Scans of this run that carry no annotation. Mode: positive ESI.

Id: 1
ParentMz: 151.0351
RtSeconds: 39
peakList:
  - [146.0295, 100]
  - [147.0307, 15]
  - [148.0250, 11]

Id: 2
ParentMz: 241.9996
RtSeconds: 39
peakList:
  - [153.0092, 66]
  - [154.0098, 20]
  - [154.9667, 6]
  - [155.0065, 8]
  - [156.9554, 6]
  - [162.9930, 100]
  - [163.9942, 29]
  - [164.9898, 9]
  - [172.9767, 9]
  - [174.9657, 9]
  - [181.0056, 9]
  - [182.9902, 7]
  - [190.9882, 60]
  - [191.9895, 20]
  - [192.9802, 9]
  - [210.9883, 26]
  - [218.9834, 37]
  - [220.9722, 6]

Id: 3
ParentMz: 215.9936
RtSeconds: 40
peakList:
  - [146.9719, 7]
  - [148.9870, 9]
  - [154.9985, 11]
  - [156.9558, 8]
  - [164.9825, 21]
  - [166.9786, 6]
  - [166.9980, 31]
  - [173.0079, 21]
  - [174.9669, 11]
  - [175.0057, 6]
  - [182.9922, 100]
  - [183.9929, 11]
  - [184.9885, 23]
  - [192.9764, 42]
  - [193.9784, 6]
  - [194.9746, 6]
  - [210.9876, 73]
  - [212.9865, 13]

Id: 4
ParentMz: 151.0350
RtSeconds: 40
peakList:
  - [146.0289, 100]
  - [147.0309, 20]
  - [148.0282, 15]

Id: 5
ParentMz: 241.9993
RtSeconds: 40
peakList:
  - [153.0088, 100]
  - [154.0091, 26]
  - [154.9671, 26]
  - [155.0061, 10]
  - [162.9939, 100]
  - [163.9944, 19]
  - [164.9917, 17]
  - [166.9970, 13]
  - [172.9775, 11]
  - [181.0033, 24]
  - [182.9922, 12]
  - [190.9875, 81]
  - [191.9890, 22]
  - [192.9783, 19]
  - [196.9828, 9]
  - [200.9715, 11]
  - [210.9885, 17]
  - [218.9831, 37]

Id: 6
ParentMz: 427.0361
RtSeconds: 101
peakList:
  - [168.0650, 8]
  - [212.0540, 8]
  - [213.0860, 8]
  - [223.0699, 8]
  - [237.0852, 11]
  - [239.1030, 10]
  - [241.1184, 16]
  - [244.0819, 7]
  - [251.1037, 7]
  - [257.0781, 7]
  - [269.1135, 100]
  - [270.1166, 9]
  - [271.1290, 58]
  - [283.1317, 9]
  - [285.1080, 9]
  - [299.1230, 19]
  - [425.1919, 7]
  - [427.0361, 49]

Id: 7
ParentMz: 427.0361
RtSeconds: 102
peakList:
  - [203.0795, 5]
  - [211.0717, 6]
  - [213.0890, 9]
  - [223.0715, 5]
  - [237.0868, 6]
  - [241.1169, 7]
  - [244.0797, 7]
  - [253.1181, 7]
  - [257.0751, 10]
  - [269.1129, 100]
  - [270.1152, 10]
  - [271.0974, 5]
  - [271.1284, 44]
  - [283.1295, 8]
  - [285.1095, 6]
  - [299.1245, 20]
  - [300.1263, 6]
  - [427.0352, 29]

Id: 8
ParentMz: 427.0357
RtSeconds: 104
peakList:
  - [159.0790, 11]
  - [171.0786, 11]
  - [173.0963, 9]
  - [197.0554, 10]
  - [223.0712, 11]
  - [223.1069, 9]
  - [241.1178, 9]
  - [243.1011, 13]
  - [244.0811, 10]
  - [254.0876, 14]
  - [269.1135, 100]
  - [270.1166, 14]
  - [271.1283, 74]
  - [272.1312, 12]
  - [299.1224, 22]
  - [315.0850, 9]
  - [327.0863, 10]
  - [427.0359, 51]

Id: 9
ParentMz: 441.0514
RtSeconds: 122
peakList:
  - [152.0695, 16]
  - [226.0714, 12]
  - [226.0948, 11]
  - [239.1058, 11]
  - [240.0852, 11]
  - [241.0836, 11]
  - [241.1186, 14]
  - [257.0788, 15]
  - [257.1117, 11]
  - [267.1334, 13]
  - [271.0956, 11]
  - [283.1286, 100]
  - [284.1318, 26]
  - [285.1447, 72]
  - [297.1454, 12]
  - [299.1238, 26]
  - [313.1396, 32]
  - [441.0495, 58]

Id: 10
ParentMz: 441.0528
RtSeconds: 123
peakList:
  - [150.0555, 8]
  - [152.0703, 10]
  - [212.0901, 8]
  - [217.0926, 8]
  - [226.0702, 14]
  - [231.1018, 8]
  - [251.1008, 12]
  - [253.1196, 7]
  - [258.0930, 8]
  - [265.1166, 13]
  - [268.1034, 14]
  - [283.1285, 100]
  - [284.1301, 12]
  - [285.1434, 49]
  - [299.1238, 12]
  - [313.1400, 24]
  - [439.1323, 8]
  - [441.0513, 33]

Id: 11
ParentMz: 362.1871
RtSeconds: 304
peakList:
  - [147.1170, 4]
  - [151.0762, 4]
  - [155.0856, 4]
  - [159.0787, 6]
  - [161.0977, 6]
  - [171.1158, 4]
  - [175.1109, 3]
  - [176.0769, 4]
  - [185.1327, 4]
  - [191.1057, 4]
  - [201.0896, 5]
  - [221.0353, 7]
  - [223.0501, 4]
  - [235.0543, 4]
  - [237.0691, 4]
  - [247.0518, 8]
  - [249.0671, 4]
  - [362.1879, 100]

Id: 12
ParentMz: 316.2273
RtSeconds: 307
peakList:
  - [168.0051, 11]
  - [186.0153, 7]
  - [201.1503, 4]
  - [214.1585, 79]
  - [215.1625, 12]
  - [228.1728, 3]
  - [229.1820, 56]
  - [230.1857, 10]
  - [302.0422, 100]
  - [303.0456, 16]
  - [316.2269, 62]

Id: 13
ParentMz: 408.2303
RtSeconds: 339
peakList:
  - [145.1006, 8]
  - [151.0741, 6]
  - [154.0851, 13]
  - [155.0885, 7]
  - [159.1171, 7]
  - [164.1072, 10]
  - [169.1002, 11]
  - [171.1164, 10]
  - [185.0950, 9]
  - [199.1109, 6]
  - [201.0913, 9]
  - [211.1114, 6]
  - [213.1275, 7]
  - [239.1068, 7]
  - [243.1361, 7]
  - [285.1490, 9]
  - [293.1535, 8]
  - [408.2292, 100]

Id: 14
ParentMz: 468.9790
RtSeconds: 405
peakList:
  - [157.1016, 4]
  - [168.0033, 9]
  - [169.0129, 33]
  - [170.0186, 5]
  - [174.0674, 56]
  - [175.0755, 17]
  - [183.1034, 5]
  - [191.1066, 6]
  - [253.1268, 4]
  - [285.1499, 8]
  - [300.9718, 6]
  - [311.1294, 4]
  - [315.1234, 5]
  - [324.0628, 5]
  - [325.0650, 4]
  - [326.9527, 5]
  - [355.1532, 4]
  - [468.9779, 100]

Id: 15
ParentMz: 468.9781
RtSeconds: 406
peakList:
  - [169.0132, 13]
  - [171.1176, 7]
  - [173.0940, 9]
  - [174.0662, 31]
  - [175.0743, 12]
  - [197.0927, 8]
  - [219.1341, 7]
  - [231.1361, 9]
  - [245.1173, 7]
  - [255.1358, 10]
  - [257.1183, 7]
  - [261.1481, 7]
  - [285.1484, 7]
  - [287.1345, 7]
  - [299.1252, 7]
  - [315.1570, 10]
  - [327.1635, 7]
  - [468.9784, 100]

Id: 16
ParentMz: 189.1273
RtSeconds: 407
peakList:
  - [145.0627, 14]
  - [145.1021, 14]
  - [147.0671, 4]
  - [155.0870, 14]
  - [156.0930, 9]
  - [158.0735, 14]
  - [159.0803, 100]
  - [159.1144, 4]
  - [160.0849, 14]
  - [173.0966, 77]
  - [174.1031, 53]
  - [175.1046, 9]
  - [189.1256, 11]

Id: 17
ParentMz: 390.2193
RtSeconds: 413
peakList:
  - [145.0999, 5]
  - [147.1164, 4]
  - [157.1035, 9]
  - [161.0952, 4]
  - [163.0744, 5]
  - [164.1075, 7]
  - [167.0853, 5]
  - [169.0998, 7]
  - [171.1163, 7]
  - [179.0676, 5]
  - [179.1081, 4]
  - [190.1223, 6]
  - [215.1062, 6]
  - [229.1205, 5]
  - [290.1672, 4]
  - [312.1279, 5]
  - [354.2459, 11]
  - [390.2189, 100]

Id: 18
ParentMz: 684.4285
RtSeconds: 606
peakList:
  - [345.2061, 11]
  - [497.3075, 10]
  - [498.3085, 7]
  - [684.4296, 100]

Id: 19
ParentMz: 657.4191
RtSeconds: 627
peakList:
  - [177.1118, 5]
  - [239.1236, 6]
  - [313.2731, 5]
  - [467.3760, 7]
  - [497.3067, 10]
  - [498.3097, 7]
  - [657.4180, 100]

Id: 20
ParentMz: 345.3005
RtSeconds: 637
peakList:
  - [147.1161, 9]
  - [148.1102, 4]
  - [149.0968, 4]
  - [149.1303, 4]
  - [153.1267, 3]
  - [159.0801, 3]
  - [161.1339, 5]
  - [162.1278, 4]
  - [189.0415, 3]
  - [249.2206, 3]
  - [300.2693, 100]
  - [301.2732, 10]
  - [310.2518, 10]
  - [328.2640, 18]

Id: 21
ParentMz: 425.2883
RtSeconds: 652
peakList:
  - [161.1326, 12]
  - [173.0950, 5]
  - [191.1460, 5]
  - [251.0464, 6]
  - [425.2880, 100]

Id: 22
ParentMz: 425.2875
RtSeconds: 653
peakList:
  - [145.1024, 6]
  - [152.0826, 5]
  - [303.2316, 5]
  - [425.2863, 100]

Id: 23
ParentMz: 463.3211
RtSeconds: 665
peakList:
  - [147.1155, 6]
  - [149.1350, 3]
  - [151.1103, 8]
  - [151.1450, 5]
  - [161.1343, 3]
  - [165.1289, 4]
  - [169.1221, 4]
  - [171.1385, 100]
  - [172.1409, 8]
  - [177.1651, 5]
  - [185.0790, 3]
  - [193.1957, 4]
  - [217.1948, 20]
  - [235.2049, 12]
  - [299.2574, 15]
  - [363.2549, 9]

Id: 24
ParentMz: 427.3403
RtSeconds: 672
peakList:
  - [425.2880, 16]
  - [427.3399, 100]

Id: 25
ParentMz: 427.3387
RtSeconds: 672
peakList:
  - [149.1326, 3]
  - [425.2870, 11]
  - [427.3395, 100]

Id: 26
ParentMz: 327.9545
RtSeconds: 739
peakList:
  - [162.9974, 14]
  - [184.2070, 6]
  - [186.2201, 69]
  - [187.2225, 12]
  - [326.3783, 100]

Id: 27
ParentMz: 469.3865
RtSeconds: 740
peakList:
  - [162.9973, 33]
  - [174.9953, 3]
  - [235.0179, 5]
  - [467.3725, 4]
  - [469.3862, 100]

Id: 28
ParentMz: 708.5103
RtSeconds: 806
peakList:
  - [495.2636, 18]
  - [496.2662, 6]
  - [551.3286, 76]
  - [552.3303, 18]
  - [607.3890, 100]
  - [608.3949, 47]
  - [609.4036, 5]
  - [663.4516, 90]
  - [664.4560, 31]
  - [665.4592, 6]

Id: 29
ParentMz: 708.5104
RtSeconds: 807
peakList:
  - [495.2647, 18]
  - [496.2684, 4]
  - [551.3270, 54]
  - [552.3329, 19]
  - [607.3887, 100]
  - [608.3959, 33]
  - [609.3926, 5]
  - [663.4529, 84]
  - [664.4545, 39]
  - [665.4619, 4]

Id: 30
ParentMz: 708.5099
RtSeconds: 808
peakList:
  - [495.2641, 18]
  - [496.2726, 9]
  - [551.3286, 58]
  - [552.3352, 19]
  - [553.3338, 4]
  - [607.3904, 100]
  - [608.3937, 32]
  - [609.3986, 5]
  - [663.4539, 71]
  - [664.4545, 31]
  - [665.4610, 3]
  - [687.4730, 3]

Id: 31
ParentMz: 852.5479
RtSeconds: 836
peakList:
  - [183.1363, 4]
  - [263.2366, 5]
  - [279.2319, 7]
  - [313.2737, 62]
  - [314.2779, 4]
  - [337.2742, 9]
  - [353.2683, 43]
  - [354.2728, 6]
  - [465.2509, 5]
  - [539.2877, 14]
  - [575.5017, 9]
  - [579.2828, 4]
  - [591.4981, 100]
  - [592.5011, 34]
  - [593.5051, 4]

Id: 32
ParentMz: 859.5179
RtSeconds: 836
peakList:
  - [313.2757, 7]
  - [354.2681, 4]
  - [565.4872, 5]
  - [579.2777, 8]
  - [603.2796, 13]
  - [604.2822, 4]
  - [615.4950, 100]
  - [616.5019, 28]
  - [617.4977, 5]
  - [619.2773, 4]
  - [631.4902, 33]
  - [632.4913, 30]
  - [633.4899, 7]
  - [841.5090, 50]
  - [842.5114, 29]
  - [843.5096, 8]
  - [857.5031, 15]
  - [859.5092, 8]

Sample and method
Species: Synechococcus sp.
Acquired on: maXis
Preparation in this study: Seawater DOM extracted on PPL cartridges, mixed with Synechococcus extract at set ratios, dried, redissolved in 200 uL 50% methanol; C18 UHPLC, water/acetonitrile 0.1% formic acid gradient, positive mode DDA on maXis.
Study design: Interlaboratory ring trial of non-targeted LC-MS/MS of dissolved organic matter (DOM) from seawater and a cyanobacterial (algal) extract. Samples were mixed in predefined proportions and spiked with standards, then analysed in many laboratories to test comparability of data.
Sample: material: seawater DOM plus 15 ug algae extract (medium algae proportion); method: positive mode, MS2, maXis; extract: PPL solid phase extract in 50% methanol
Title: DOM LCMS Interlab Ring Trial - Lab 10
Tags: Interlab DOM LCMS ring trial
MassIVE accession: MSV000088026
